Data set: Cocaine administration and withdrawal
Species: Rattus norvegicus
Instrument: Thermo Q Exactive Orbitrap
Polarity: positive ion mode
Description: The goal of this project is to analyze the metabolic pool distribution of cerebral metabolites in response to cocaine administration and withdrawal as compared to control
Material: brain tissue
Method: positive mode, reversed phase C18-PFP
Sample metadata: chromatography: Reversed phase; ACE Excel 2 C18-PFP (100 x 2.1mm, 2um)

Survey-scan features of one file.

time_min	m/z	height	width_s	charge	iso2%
3.00	237.1	2.1e5	2	1	-
3.00	743.5	1.9e5	4	-	-
3.01	679.4	1.0e6	3	-	-
3.01	905.3	3.8e5	3	-	-
3.01	558.2	3.2e5	3	-	-
3.01	786.4	2.2e5	3	1	-
3.01	753.7	2.0e5	2	-	-
3.02	743.9	4.6e5	4	-	-
3.02	543.7	4.0e5	3	-	-
3.02	904.9	2.7e5	3	-	-
3.02	754.5	1.8e6	3	-	-
3.02	603.8	8.1e5	2	-	-
3.02	678.7	1.5e5	3	-	-
3.03	639.7	4.5e5	3	-	-
3.03	673.5	1.7e5	4	-	-
3.04	767.6	1.1e6	2	-	-
3.04	959.3	3.6e5	2	-	-
3.04	958.7	2.5e5	2	-	-
3.04	548.5	1.5e5	2	1	-
3.04	771.0	1.1e6	2	-	-
3.04	641.5	3.6e5	2	1	-
3.04	617.0	2.3e5	2	-	-
3.04	95.6	1.9e5	12	-	-
3.04	720.0	1.4e5	2	1	-
3.05	609.2	2.2e5	2	-	-
3.05	760.9	2.1e5	2	-	-
3.06	736.4	2.6e5	2	-	-
3.06	589.1	1.6e5	3	-	-
3.06	476.3	2.9e5	2	1	-
3.06	735.9	2.1e5	3	-	-
3.07	774.5	1.3e5	3	-	-
3.09	761.5	2.4e6	2	-	-
3.09	609.4	1.1e6	3	-	-
3.09	813.5	7.4e5	2	1	-
3.09	753.4	3.0e5	2	-	-
3.09	650.9	1.7e5	2	1	-
3.09	160.2	4.0e5	2	1	-
3.09	760.7	2.3e5	2	-	-
3.09	376.1	2.0e5	3	1	-
3.10	139.2	5.4e5	2	1	-
3.10	732.5	3.4e5	3	1	-
3.10	586.3	2.0e5	2	-	-
3.10	829.1	1.4e5	4	1	-
3.10	267.1	1.8e5	2	1	-
3.10	855.9	1.8e5	3	1	-
3.10	239.2	1.7e5	3	1	-
3.10	814.7	1.7e5	3	1	-
3.11	234.1	2.5e6	2	1	3
3.11	217.1	1.4e6	2	1	2
3.11	811.0	3.8e5	2	-	-
3.12	606.6	9.5e5	2	1	-
3.12	684.5	7.7e5	3	-	-
3.12	855.2	7.5e5	2	-	-
3.12	662.6	2.8e5	2	-	-
3.12	570.5	1.6e5	2	-	-
3.12	811.6	1.4e5	2	-	-
3.12	758.0	2.0e6	2	-	-
3.14	716.3	5.1e5	3	1	-
3.14	895.1	4.1e5	3	-	-
3.14	752.0	2.7e5	3	-	-
3.14	597.1	1.8e5	3	1	-
3.14	959.5	1.5e5	3	-	-
3.15	894.6	2.4e5	2	-	-
3.15	95.9	2.7e5	9	-	-
3.15	960.0	2.4e5	2	-	-
3.17	520.3	3.4e5	2	1	-
3.18	901.9	4.5e5	3	-	-
3.19	721.9	6.7e5	3	-	-
3.19	601.7	2.7e5	3	1	8
3.19	902.2	5.3e5	3	-	-
3.20	763.0	2.2e5	2	-	-
3.20	721.4	2.0e5	3	-	-
3.21	706.1	1.9e5	2	1	-
3.22	719.1	7.1e5	3	-	-
3.22	898.6	6.1e5	3	1	-
3.22	599.4	2.6e5	3	-	-
3.24	791.1	5.3e5	2	-	-
3.24	995.0	3.6e5	1	-	-
3.24	633.1	3.0e5	2	1	-
3.25	994.5	1.4e5	3	-	-
3.26	192.1	2.1e5	3	1	-
3.26	741.2	3.4e5	3	1	-
3.26	621.6	1.3e5	3	-	-
3.28	564.3	2.7e5	2	1	11
3.28	798.3	6.0e5	2	-	-
3.28	638.8	4.0e5	2	-	-
3.29	753.6	1.5e5	3	1	-
3.30	152.2	2.8e5	3	1	-
3.30	752.8	1.4e5	4	-	-
3.30	151.1	1.3e6	2	-	-
3.31	636.0	2.8e5	3	-	-
3.31	150.2	1.8e5	3	-	-
3.32	794.7	5.1e5	3	-	-
3.36	837.5	1.9e5	2	-	-
3.36	608.3	2.1e5	2	1	14
3.36	760.1	1.7e5	3	1	-
3.36	313.3	1.6e5	2	1	-
3.38	817.2	2.6e5	2	1	-
3.39	881.8	1.5e5	3	1	-
3.40	871.8	2.5e5	3	-	-
3.41	470.0	3.9e5	2	1	6
3.41	453.4	3.0e5	2	1	7
3.41	475.4	1.4e5	2	1	-
3.41	871.4	5.9e5	2	-	-
3.42	871.1	4.0e5	4	-	-
3.42	697.3	3.9e5	2	1	5
3.43	130.2	1.3e5	2	-	-
3.43	95.7	2.0e5	6	-	-
3.44	732.4	2.0e5	2	-	-
3.45	199.0	2.1e6	3	1	-
3.45	849.9	3.5e5	5	-	-
3.45	204.2	1.9e5	3	-	-
3.45	652.3	1.6e5	2	1	24
3.45	181.2	7.2e6	3	-	-
3.45	198.0	6.9e6	3	-	-
3.45	182.2	2.1e6	3	1	-
3.45	360.6	9.0e5	2	1	10
3.45	203.1	5.9e5	3	-	-
3.45	377.5	4.3e5	2	-	-
3.45	596.9	2.2e5	3	-	-
3.45	736.9	1.8e5	3	-	-
3.45	383.9	1.5e5	2	1	8
3.45	597.8	1.5e5	3	1	-
3.45	766.5	1.4e5	3	-	-
3.45	657.5	1.3e5	3	1	-
3.46	180.3	1.4e6	3	-	-
3.46	737.6	5.2e5	2	1	5
3.46	135.2	3.3e5	3	-	-
3.46	382.9	2.7e5	2	-	-
3.46	378.7	2.4e5	3	1	6
3.46	594.9	2.4e5	3	-	-
3.46	596.0	2.1e5	3	-	-
3.46	708.5	2.0e5	3	-	-
3.46	884.0	1.6e5	2	-	-
3.47	593.9	1.9e5	3	-	-
3.48	96.0	2.7e5	6	-	-
3.48	884.6	1.6e5	4	-	-
3.48	445.9	1.3e5	4	-	-
3.51	186.1	1.5e5	60	-	-
3.52	357.4	2.5e5	2	-	-
3.55	764.6	2.1e5	3	1	8
3.57	96.8	1.9e6	115	-	-
3.59	920.8	1.6e5	3	1	-
3.59	379.2	2.1e5	3	1	-
3.59	813.1	1.4e5	3	1	-
3.61	95.9	2.4e5	4	-	-
3.63	102.2	3.4e5	83	-	-
3.65	401.3	3.1e5	2	1	-
3.66	280.3	2.1e5	2	1	11
3.66	901.7	1.7e5	3	1	-
3.69	151.2	1.3e6	3	1	-
3.69	298.9	7.2e5	2	-	-
3.69	300.0	3.0e5	2	1	-
3.69	168.1	1.9e5	3	-	-
3.69	183.0	1.5e5	4	-	-
3.69	150.2	5.1e6	2	-	-
3.69	167.0	5.8e5	3	-	-
3.69	172.1	1.8e5	3	-	-
3.69	297.9	1.4e5	3	-	-
3.70	181.9	5.2e5	2	-	-
3.70	149.3	4.3e5	2	-	-
3.70	96.0	4.1e5	5	-	-
3.71	423.3	3.0e5	2	1	-
3.72	916.7	9.8e5	2	-	-
3.73	180.1	6.7e5	3	-	-
3.73	163.2	2.1e5	3	-	-
3.76	849.2	5.2e5	2	-	-
3.76	445.4	2.6e5	2	1	-
3.76	896.9	1.9e5	4	-	-
3.77	899.2	1.5e5	3	-	-
3.77	883.6	2.3e5	3	1	-
3.77	897.5	2.2e5	3	-	-
3.77	898.8	1.5e5	4	-	-
3.78	243.1	3.0e5	2	1	-
3.78	341.0	1.8e5	2	1	-
3.79	171.2	2.1e6	3	1	-
3.81	467.5	3.4e5	2	1	14
3.85	301.2	4.2e5	2	-	-
3.85	604.0	3.9e5	2	1	22
3.85	302.2	3.2e5	2	-	-
3.85	318.2	2.7e5	3	-	-
3.85	625.0	1.3e5	2	-	-
3.85	303.1	1.3e5	2	1	-
3.86	319.0	6.8e5	3	-	-
3.86	603.0	5.3e5	2	-	-
3.86	320.0	3.5e5	2	1	10
3.86	489.4	3.1e5	2	1	-
3.86	300.4	2.2e5	2	-	-
3.86	602.0	1.5e5	2	-	-
3.86	196.0	3.4e5	5	-	-
3.89	846.1	1.7e5	3	1	-
3.90	511.5	2.8e5	2	1	11
3.90	147.1	1.3e5	7	-	-
3.91	212.0	2.2e5	3	-	-
3.93	90.1	2.1e5	159	-	-
3.94	96.0	2.9e5	4	-	-
3.94	533.5	2.4e5	2	1	-
3.95	220.1	1.6e5	3	-	-
3.98	366.3	6.9e5	2	1	4
3.98	555.4	2.6e5	2	-	-
